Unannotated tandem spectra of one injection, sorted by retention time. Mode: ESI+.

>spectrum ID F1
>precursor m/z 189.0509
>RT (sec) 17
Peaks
102.0005; 51
103.1325; 73
107.0451; 92
128.0670; 73
129.0391; 100
132.0431; 86
155.8810; 43
$$$$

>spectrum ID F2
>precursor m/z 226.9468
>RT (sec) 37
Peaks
95.0794; 34
95.0856; 48
95.0918; 41
110.0556; 83
110.0623; 100
110.0689; 60
119.0813; 34
164.0733; 33
166.0806; 33
210.1132; 36
$$$$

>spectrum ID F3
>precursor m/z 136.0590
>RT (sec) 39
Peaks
125.0946; 100
$$$$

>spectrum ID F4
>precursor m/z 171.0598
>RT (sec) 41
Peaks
97.0275; 37
97.0338; 91
97.0401; 100
97.0463; 49
103.0422; 66
106.0617; 97
106.9202; 51
130.9943; 86
134.0576; 71
141.0587; 91
$$$$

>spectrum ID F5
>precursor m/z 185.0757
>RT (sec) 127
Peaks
95.0484; 34
96.0541; 33
97.0526; 36
97.0588; 37
107.0450; 71
111.0372; 57
124.0455; 45
125.0591; 54
139.0370; 73
153.0551; 100
$$$$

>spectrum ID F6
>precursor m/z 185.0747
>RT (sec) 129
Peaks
96.0479; 49
96.0541; 61
97.0588; 50
97.0651; 59
107.0450; 49
111.0438; 100
124.0455; 73
125.0591; 79
126.0625; 39
139.0370; 55
$$$$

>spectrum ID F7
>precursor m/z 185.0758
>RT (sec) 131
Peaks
96.0541; 51
107.0385; 63
107.0450; 100
107.0516; 78
111.0372; 42
111.0438; 44
124.0455; 49
124.0526; 48
125.0591; 38
139.0295; 45
$$$$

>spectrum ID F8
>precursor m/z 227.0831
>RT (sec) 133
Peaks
95.0113; 47
95.0174; 46
109.0187; 56
109.0253; 82
109.0320; 100
109.0386; 78
111.0372; 48
123.0361; 67
123.0431; 70
125.0591; 48
$$$$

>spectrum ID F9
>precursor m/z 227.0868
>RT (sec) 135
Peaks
95.0422; 81
95.0484; 100
95.0546; 76
123.0361; 71
123.0431; 93
123.0502; 68
135.0373; 60
137.0224; 64
155.0257; 69
155.0336; 62
$$$$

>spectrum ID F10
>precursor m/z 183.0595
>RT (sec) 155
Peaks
95.0670; 64
95.0732; 69
95.0794; 36
102.1287; 87
109.0651; 90
125.1017; 100
143.0418; 85
151.0659; 64
152.0511; 64
$$$$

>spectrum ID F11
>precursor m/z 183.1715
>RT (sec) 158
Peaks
95.0546; 88
95.0608; 96
95.0670; 75
99.0460; 65
109.0585; 100
109.0651; 98
109.0717; 77
121.0296; 75
121.0366; 73
138.0950; 85
$$$$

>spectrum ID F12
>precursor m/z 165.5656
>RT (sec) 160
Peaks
104.0503; 100
107.0516; 91
115.0479; 91
$$$$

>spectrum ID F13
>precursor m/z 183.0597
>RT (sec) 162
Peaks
96.0479; 62
96.0541; 100
96.0603; 71
99.0397; 34
137.0967; 28
137.1042; 29
139.0594; 30
141.0436; 41
141.0511; 54
141.0587; 41
$$$$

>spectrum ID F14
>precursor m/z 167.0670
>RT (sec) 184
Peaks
99.0334; 35
99.0397; 51
99.0460; 38
107.0516; 68
115.0479; 100
120.0813; 54
129.0030; 35
132.9861; 46
$$$$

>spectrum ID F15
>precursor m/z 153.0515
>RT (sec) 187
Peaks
103.0421; 58
103.0486; 100
103.0550; 79
125.0946; 36
$$$$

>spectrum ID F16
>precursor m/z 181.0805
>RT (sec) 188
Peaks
95.0422; 35
95.0484; 29
99.0018; 31
99.0081; 34
99.0460; 25
103.0486; 25
109.0253; 48
141.0511; 95
167.0559; 44
168.0671; 100
$$$$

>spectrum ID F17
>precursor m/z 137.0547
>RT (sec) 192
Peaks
125.1088; 100
$$$$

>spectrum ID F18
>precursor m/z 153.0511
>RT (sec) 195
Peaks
114.0826; 100
142.0788; 78
143.0722; 50
$$$$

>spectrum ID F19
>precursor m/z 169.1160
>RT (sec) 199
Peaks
95.0422; 91
95.0484; 100
95.0546; 69
95.0732; 58
95.0794; 53
105.0763; 70
107.0450; 96
107.0844; 95
109.0651; 64
109.0983; 70
$$$$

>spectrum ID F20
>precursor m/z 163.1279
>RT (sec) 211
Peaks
95.0732; 13
95.0794; 21
103.0486; 47
105.0373; 32
105.0698; 100
107.0582; 19
109.0651; 34
109.0983; 31
117.0662; 21
130.0727; 29
$$$$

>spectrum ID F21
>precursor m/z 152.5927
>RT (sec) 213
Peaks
105.0633; 100
107.0516; 69
109.0983; 82
117.0662; 94
121.0646; 78
141.0662; 37
$$$$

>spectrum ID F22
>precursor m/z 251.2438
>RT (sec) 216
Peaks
97.0588; 78
97.0651; 76
107.0450; 79
119.0812; 61
123.0784; 82
131.0815; 100
147.0804; 60
171.0359; 59
189.0450; 62
193.0390; 75
$$$$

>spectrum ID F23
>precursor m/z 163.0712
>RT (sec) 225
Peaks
103.0421; 77
120.0534; 69
123.1206; 100
133.0667; 77
140.0046; 69
146.0962; 60
$$$$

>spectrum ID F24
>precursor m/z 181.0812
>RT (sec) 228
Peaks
98.9702; 45
98.9765; 100
98.9828; 96
98.9891; 51
98.9954; 22
105.0438; 16
115.0547; 15
137.0521; 23
137.0596; 19
181.0797; 18
$$$$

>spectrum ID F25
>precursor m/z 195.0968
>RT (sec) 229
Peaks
95.0484; 76
95.0546; 71
107.0319; 72
107.0384; 100
107.0450; 93
107.0516; 79
118.0370; 79
118.0439; 84
121.0576; 67
128.0526; 72
$$$$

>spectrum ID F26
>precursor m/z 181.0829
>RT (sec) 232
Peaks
95.0484; 54
103.0486; 56
103.0550; 100
103.0615; 84
109.0717; 54
113.0674; 49
113.0741; 48
123.0431; 48
123.0502; 49
123.0924; 54
$$$$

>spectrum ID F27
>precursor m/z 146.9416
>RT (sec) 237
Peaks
103.0679; 50
103.0744; 100
103.0808; 82
$$$$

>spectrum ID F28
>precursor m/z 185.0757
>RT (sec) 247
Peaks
105.0829; 57
109.0916; 60
109.0983; 100
109.1049; 79
123.0924; 56
123.0995; 76
123.1065; 79
123.1136; 51
169.0979; 56
169.1061; 60
$$$$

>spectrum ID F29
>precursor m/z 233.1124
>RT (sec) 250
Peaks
105.0633; 100
107.0581; 64
109.1049; 94
110.0622; 48
114.0894; 43
134.0649; 42
142.0561; 55
154.0782; 49
163.0336; 46
175.1132; 43
$$$$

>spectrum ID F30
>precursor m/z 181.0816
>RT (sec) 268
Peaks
95.0484; 59
95.0546; 52
103.0421; 57
105.0894; 100
120.0395; 83
126.9697; 65
134.0869; 54
135.0225; 59
143.0114; 54
174.0642; 63
$$$$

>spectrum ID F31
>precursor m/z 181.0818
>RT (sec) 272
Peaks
99.0397; 80
99.0460; 64
100.9448; 89
100.9512; 100
101.9491; 64
102.9906; 60
105.0633; 76
105.0698; 71
158.9481; 73
158.9561; 82
$$$$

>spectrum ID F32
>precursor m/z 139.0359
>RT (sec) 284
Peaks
99.0333; 61
99.0397; 100
99.0460; 65
$$$$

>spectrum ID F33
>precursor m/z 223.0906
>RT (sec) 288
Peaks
111.0371; 65
111.0438; 100
111.0505; 68
121.0366; 43
121.0436; 43
121.0506; 57
121.0575; 55
125.0448; 59
125.0519; 60
165.0835; 46
$$$$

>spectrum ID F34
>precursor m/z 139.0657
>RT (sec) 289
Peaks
111.7476; 67
111.7543; 100
111.7611; 54
$$$$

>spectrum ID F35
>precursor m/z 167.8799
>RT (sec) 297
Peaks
106.0617; 63
111.0438; 56
120.0952; 100
123.0290; 83
128.0597; 95
151.0347; 78
$$$$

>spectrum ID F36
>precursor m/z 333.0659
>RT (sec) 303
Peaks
95.0793; 72
95.0855; 77
173.1019; 53
233.0593; 96
273.0347; 82
287.0627; 68
289.0352; 96
305.0695; 84
315.0558; 80
316.0485; 100
$$$$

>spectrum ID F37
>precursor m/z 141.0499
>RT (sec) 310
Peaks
122.0588; 71
122.0658; 100
122.0729; 50
125.1514; 50
$$$$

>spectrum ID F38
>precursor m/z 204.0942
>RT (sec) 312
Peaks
97.9619; 70
97.9681; 87
108.0923; 100
108.0989; 83
117.0730; 83
117.0799; 65
136.0724; 56
175.0291; 72
175.0375; 80
175.0963; 61
$$$$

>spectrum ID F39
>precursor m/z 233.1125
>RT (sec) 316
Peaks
95.0793; 63
95.0855; 61
105.0633; 57
105.0698; 100
105.0763; 89
105.0828; 52
129.0606; 58
129.0679; 73
131.0815; 56
159.0682; 59
$$$$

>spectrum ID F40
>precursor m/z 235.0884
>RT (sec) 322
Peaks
102.1223; 62
102.1287; 68
105.0633; 62
118.0646; 65
118.0715; 84
119.0812; 69
134.0575; 59
193.0302; 76
193.0390; 100
193.0478; 75
$$$$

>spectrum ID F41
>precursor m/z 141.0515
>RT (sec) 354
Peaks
97.9430; 100
$$$$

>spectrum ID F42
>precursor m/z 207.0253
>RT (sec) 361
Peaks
101.9427; 52
103.0550; 67
105.0633; 43
108.0395; 44
114.0894; 40
115.0615; 100
123.0361; 58
145.0617; 52
145.0923; 42
190.9885; 44
$$$$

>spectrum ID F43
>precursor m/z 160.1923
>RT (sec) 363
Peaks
115.0546; 100
116.0445; 57
116.0651; 76
117.0661; 51
127.0484; 39
141.0586; 63
145.0388; 57
$$$$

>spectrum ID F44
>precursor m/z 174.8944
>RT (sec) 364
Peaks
105.0698; 51
115.0478; 46
117.0661; 35
118.0715; 31
121.0645; 47
129.0679; 61
131.0378; 32
144.0538; 43
145.0617; 100
160.0871; 37
$$$$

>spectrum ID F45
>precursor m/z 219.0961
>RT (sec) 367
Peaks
103.0615; 63
105.0633; 91
115.0478; 59
116.0651; 62
121.0575; 62
128.0669; 72
129.0679; 100
145.0617; 40
146.0655; 43
162.9687; 42
$$$$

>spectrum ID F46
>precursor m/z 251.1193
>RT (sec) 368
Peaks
97.0650; 64
105.0698; 75
107.0844; 73
117.0661; 68
121.0575; 72
130.0727; 74
135.0742; 100
171.0359; 88
189.0537; 77
195.0916; 65
$$$$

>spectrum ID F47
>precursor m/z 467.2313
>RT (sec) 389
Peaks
123.1136; 80
123.1206; 100
123.1277; 58
185.0841; 47
255.0904; 47
267.0962; 61
267.1065; 50
411.6534; 88
411.6791; 95
411.7564; 68
$$$$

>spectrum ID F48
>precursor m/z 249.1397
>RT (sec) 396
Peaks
105.0633; 21
109.0584; 54
135.0889; 18
137.0521; 26
147.0419; 29
171.0359; 100
189.0537; 86
190.0505; 20
195.1004; 17
246.1924; 25
$$$$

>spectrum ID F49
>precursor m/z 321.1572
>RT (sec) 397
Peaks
102.1159; 59
102.1223; 100
102.1287; 91
102.1351; 55
102.1415; 28
107.0778; 34
121.0995; 34
203.0753; 29
213.1713; 31
265.1588; 30
$$$$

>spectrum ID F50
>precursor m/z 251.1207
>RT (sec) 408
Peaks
97.0588; 95
97.0650; 75
99.0397; 93
107.0450; 88
111.0773; 100
123.0783; 97
130.0727; 76
171.0359; 94
189.0450; 99
195.0915; 96
$$$$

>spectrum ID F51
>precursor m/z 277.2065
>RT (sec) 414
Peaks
95.0979; 28
116.0650; 47
117.0593; 36
119.0812; 27
123.0361; 35
135.0742; 28
147.0419; 44
171.0359; 49
189.0537; 100
195.1004; 74
$$$$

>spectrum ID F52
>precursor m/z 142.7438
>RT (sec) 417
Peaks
127.0412; 89
127.0484; 100
127.0555; 61
$$$$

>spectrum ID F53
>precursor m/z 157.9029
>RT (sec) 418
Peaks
106.0747; 29
115.0478; 41
117.0593; 29
119.0881; 28
120.0812; 30
127.0555; 30
128.0597; 100
129.0606; 41
141.0662; 82
142.0258; 31
$$$$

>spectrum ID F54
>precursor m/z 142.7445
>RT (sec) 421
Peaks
125.1087; 100
128.0525; 83
$$$$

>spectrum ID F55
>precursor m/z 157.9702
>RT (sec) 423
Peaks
114.9661; 23
115.0546; 70
129.0606; 100
$$$$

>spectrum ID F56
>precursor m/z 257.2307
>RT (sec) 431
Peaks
97.0525; 35
97.0588; 58
97.0650; 44
119.0881; 21
123.0642; 19
123.0713; 74
123.0783; 100
123.0854; 66
123.0924; 24
135.1111; 18
$$$$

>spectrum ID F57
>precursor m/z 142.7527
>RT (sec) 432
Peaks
115.0546; 53
127.0627; 17
128.0597; 100
129.0606; 22
131.0451; 11
141.0586; 25
$$$$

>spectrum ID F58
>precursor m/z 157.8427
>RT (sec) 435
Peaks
115.0546; 100
116.0514; 87
129.0390; 43
130.0654; 70
$$$$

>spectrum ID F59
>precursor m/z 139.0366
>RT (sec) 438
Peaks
125.0945; 100
$$$$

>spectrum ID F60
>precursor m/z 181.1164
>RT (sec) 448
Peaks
102.1159; 55
108.0593; 64
129.0678; 100
140.9606; 58
155.8967; 23
$$$$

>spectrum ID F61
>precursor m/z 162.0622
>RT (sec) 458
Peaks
95.0731; 69
95.0793; 65
95.0855; 35
145.0081; 69
145.0158; 100
145.0234; 77
155.9442; 46
$$$$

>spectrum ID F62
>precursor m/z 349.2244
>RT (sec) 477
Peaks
95.0793; 55
95.0855; 58
102.1223; 100
102.1287; 94
131.0742; 55
131.0814; 75
165.0590; 55
165.0671; 67
165.0753; 61
165.0835; 52
$$$$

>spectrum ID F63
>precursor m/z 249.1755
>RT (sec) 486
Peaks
105.0698; 71
117.0592; 41
119.0812; 40
133.0959; 48
147.0495; 76
171.0359; 100
172.0423; 47
174.0977; 40
189.0450; 88
216.1208; 42
$$$$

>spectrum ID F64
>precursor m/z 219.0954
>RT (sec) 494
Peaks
102.1351; 72
103.0550; 100
105.0633; 79
119.0950; 79
131.0451; 60
141.0662; 81
146.0654; 56
181.0882; 86
193.1007; 63
197.1193; 65
$$$$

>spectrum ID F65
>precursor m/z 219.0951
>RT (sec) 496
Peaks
98.9701; 74
98.9765; 57
105.0698; 100
117.0386; 76
128.0669; 71
146.0654; 67
157.1120; 71
173.0768; 64
178.0669; 64
179.0769; 67
$$$$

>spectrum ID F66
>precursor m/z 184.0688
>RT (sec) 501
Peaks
102.1287; 100
131.0814; 27
$$$$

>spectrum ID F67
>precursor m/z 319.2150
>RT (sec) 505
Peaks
95.1103; 16
102.1287; 100
105.0698; 24
109.0916; 19
123.0854; 22
135.0741; 26
137.0967; 17
179.1364; 26
289.1863; 16
317.1672; 20
$$$$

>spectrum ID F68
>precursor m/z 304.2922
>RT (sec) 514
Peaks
107.0844; 38
109.0651; 52
111.0840; 38
117.0661; 55
119.0881; 39
124.0808; 31
141.0586; 45
147.1035; 31
212.2172; 100
213.2362; 42
$$$$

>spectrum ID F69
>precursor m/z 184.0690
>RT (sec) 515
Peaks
95.0360; 26
95.0422; 26
96.0540; 29
96.0603; 46
96.0665; 33
102.1159; 50
102.1223; 100
102.1287; 91
102.1351; 39
109.0982; 22
$$$$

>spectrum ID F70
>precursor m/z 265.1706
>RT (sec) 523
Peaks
98.9701; 55
98.9765; 100
98.9828; 77
105.0698; 52
119.0673; 85
121.0855; 56
127.0698; 65
131.0960; 54
156.8893; 51
160.0871; 54
$$$$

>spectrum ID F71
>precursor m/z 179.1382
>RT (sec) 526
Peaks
111.1040; 48
111.1107; 100
111.1174; 88
111.1241; 42
$$$$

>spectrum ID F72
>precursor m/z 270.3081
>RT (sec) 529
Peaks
95.0793; 48
95.0855; 68
95.0917; 65
98.9828; 58
109.0982; 65
109.1049; 48
131.0814; 53
195.0826; 54
195.0915; 100
195.1004; 93
$$$$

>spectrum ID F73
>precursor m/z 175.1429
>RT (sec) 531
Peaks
117.0661; 26
119.0881; 83
146.0654; 83
160.0791; 100
$$$$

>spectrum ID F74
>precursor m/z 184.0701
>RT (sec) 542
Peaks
96.9712; 32
98.9575; 31
98.9638; 60
98.9701; 51
102.1159; 47
102.1223; 100
102.1287; 90
102.1351; 38
147.0341; 34
147.0418; 48
$$$$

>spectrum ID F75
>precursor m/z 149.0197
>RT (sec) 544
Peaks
116.1677; 100
$$$$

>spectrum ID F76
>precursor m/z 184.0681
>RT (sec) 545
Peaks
102.1287; 100
111.0304; 26
115.0546; 21
125.0945; 12
155.8808; 16
$$$$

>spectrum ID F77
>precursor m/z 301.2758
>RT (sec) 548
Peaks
102.1223; 67
103.1324; 38
109.0982; 67
120.0951; 36
136.0724; 56
149.0199; 86
150.0217; 100
192.0959; 38
214.1553; 36
267.0027; 40
$$$$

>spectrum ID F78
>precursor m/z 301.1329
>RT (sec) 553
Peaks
95.0855; 23
97.1088; 21
102.1159; 50
102.1223; 100
102.1287; 90
102.1351; 37
178.9579; 22
178.9664; 23
186.2090; 32
186.2177; 33
$$$$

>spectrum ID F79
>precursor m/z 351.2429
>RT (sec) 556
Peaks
95.0793; 80
95.0855; 86
95.0917; 57
109.0982; 47
135.0741; 97
135.1184; 48
139.0743; 57
165.0835; 100
166.0968; 44
177.1190; 63
$$$$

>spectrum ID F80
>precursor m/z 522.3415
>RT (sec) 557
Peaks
104.1021; 56
109.0982; 16
184.0573; 100
185.0582; 16
209.0190; 14
271.0653; 14
325.2027; 17
411.6533; 33
411.6790; 38
411.7564; 24
$$$$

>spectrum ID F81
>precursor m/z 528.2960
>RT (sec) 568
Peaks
109.0850; 38
188.0595; 46
227.1921; 69
228.1887; 52
249.0706; 48
303.0650; 100
325.0424; 39
411.6533; 98
411.6790; 87
411.7564; 57
$$$$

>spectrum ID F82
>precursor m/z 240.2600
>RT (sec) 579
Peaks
97.9618; 58
128.0525; 53
131.0814; 56
155.0730; 53
155.0810; 68
168.0670; 67
168.0753; 73
169.0896; 92
169.0978; 100
203.0844; 59
$$$$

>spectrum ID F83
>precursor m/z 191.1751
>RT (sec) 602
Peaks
105.0633; 41
107.0515; 18
115.0478; 100
117.0661; 65
119.0465; 22
123.0431; 23
133.0154; 16
133.0593; 19
135.0815; 17
137.0595; 13
$$$$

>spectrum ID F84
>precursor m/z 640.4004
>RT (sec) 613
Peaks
107.9602; 24
186.1223; 26
196.1219; 60
214.1460; 66
314.1995; 27
321.2293; 37
377.1407; 100
411.6533; 46
411.6790; 53
411.7563; 34
$$$$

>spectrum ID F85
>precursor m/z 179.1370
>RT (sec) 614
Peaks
100.0725; 24
100.0789; 39
100.0852; 25
102.1287; 61
105.0307; 100
115.0478; 61
117.0661; 47
$$$$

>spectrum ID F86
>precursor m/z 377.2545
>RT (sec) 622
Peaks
95.0731; 48
95.0793; 96
95.0855; 87
96.0852; 51
109.0916; 76
109.0982; 100
109.1049; 80
133.0959; 59
133.1033; 48
134.0942; 47
$$$$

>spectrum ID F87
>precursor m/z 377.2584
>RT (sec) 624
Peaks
95.0731; 56
95.0793; 85
95.0855; 83
95.0917; 56
107.0778; 56
109.0916; 54
109.0982; 100
109.1049; 87
175.1383; 59
175.1467; 54
$$$$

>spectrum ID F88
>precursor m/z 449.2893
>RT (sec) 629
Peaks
95.0855; 34
95.0917; 27
123.0431; 25
234.8758; 31
234.8855; 29
271.0862; 27
271.0966; 27
411.6533; 69
411.6790; 100
411.7563; 62
$$$$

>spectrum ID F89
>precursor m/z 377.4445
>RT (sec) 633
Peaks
95.0731; 33
95.0793; 84
95.0855; 100
95.0917; 64
95.0979; 24
97.0900; 42
97.0963; 47
97.1026; 29
110.1022; 28
121.1064; 25
$$$$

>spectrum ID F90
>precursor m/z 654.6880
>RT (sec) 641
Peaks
133.0813; 44
196.1307; 87
210.1407; 84
214.1367; 80
228.1600; 48
314.1770; 41
328.2103; 66
411.6533; 100
411.6790; 65
411.7563; 73
$$$$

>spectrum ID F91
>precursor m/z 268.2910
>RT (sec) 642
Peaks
98.9828; 47
113.0943; 51
115.9556; 50
145.0923; 63
145.0999; 81
145.1076; 51
155.0730; 66
155.0809; 100
155.0889; 62
157.0961; 57
$$$$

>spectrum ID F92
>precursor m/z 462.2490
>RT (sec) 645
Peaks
137.0521; 58
137.0595; 63
163.0741; 61
255.1512; 94
255.1613; 89
255.1714; 55
267.1688; 58
314.1320; 55
411.6533; 100
411.6790; 85
$$$$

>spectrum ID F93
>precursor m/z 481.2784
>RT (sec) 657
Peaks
149.1285; 40
316.2178; 43
355.1950; 47
355.2069; 76
355.2189; 77
355.2309; 58
411.6533; 100
411.6790; 71
411.7563; 50
481.2737; 42
$$$$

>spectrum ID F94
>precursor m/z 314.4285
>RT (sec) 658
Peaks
95.0793; 19
95.0855; 18
97.0900; 20
97.0963; 39
97.1026; 33
102.1287; 100
112.0835; 17
171.0441; 46
189.0449; 93
199.0320; 32
$$$$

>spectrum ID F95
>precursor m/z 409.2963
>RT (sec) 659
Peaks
95.0731; 59
95.0793; 100
95.0855; 88
105.0633; 69
105.0698; 67
135.1184; 49
209.0925; 62
213.1156; 62
213.1249; 52
257.1943; 51
$$$$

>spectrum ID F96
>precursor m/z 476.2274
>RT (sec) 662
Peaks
107.0450; 45
107.0515; 45
121.0994; 42
149.1207; 44
149.1285; 61
294.1538; 43
323.1444; 50
411.6533; 79
411.6790; 100
411.7563; 64
$$$$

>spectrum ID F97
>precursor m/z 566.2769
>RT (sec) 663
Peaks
136.0872; 27
181.0198; 46
181.0284; 50
181.0369; 31
195.0826; 27
207.0678; 28
214.0530; 26
411.6533; 91
411.6790; 100
411.7563; 64
$$$$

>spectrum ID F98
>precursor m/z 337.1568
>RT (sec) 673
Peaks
102.1287; 100
105.0633; 39
105.0763; 40
107.0910; 33
111.0438; 34
135.0372; 36
158.9721; 36
158.9961; 34
169.0235; 51
180.9771; 37
$$$$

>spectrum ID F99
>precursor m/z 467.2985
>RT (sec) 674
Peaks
95.0793; 56
95.0855; 56
133.0959; 45
133.1032; 34
138.1024; 34
158.1004; 32
411.6533; 59
411.6790; 100
411.7563; 52
467.3045; 44
$$$$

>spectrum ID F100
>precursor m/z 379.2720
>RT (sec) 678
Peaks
95.0731; 27
95.0793; 79
95.0855; 100
95.0917; 66
95.0979; 34
122.1009; 25
122.1079; 29
135.1110; 24
186.1396; 25
375.3175; 26
$$$$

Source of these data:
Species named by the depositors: Fungi
MS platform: micrOTOF
Preparation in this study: Crude extracts of fungal pure cultures analysed by UPLC-HR-ESI-MS/MS on a micrOTOF instrument.
This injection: method: UPLC-HR-ESI-MS/MS micrOTOF; material: crude extract of pure culture; setting: root endosphere of plants, Europe
Project: Metabolomics-based chemotaxonomy of root endophytic fungi - UPLC-HR-ESI-MS/MS dataset
Repository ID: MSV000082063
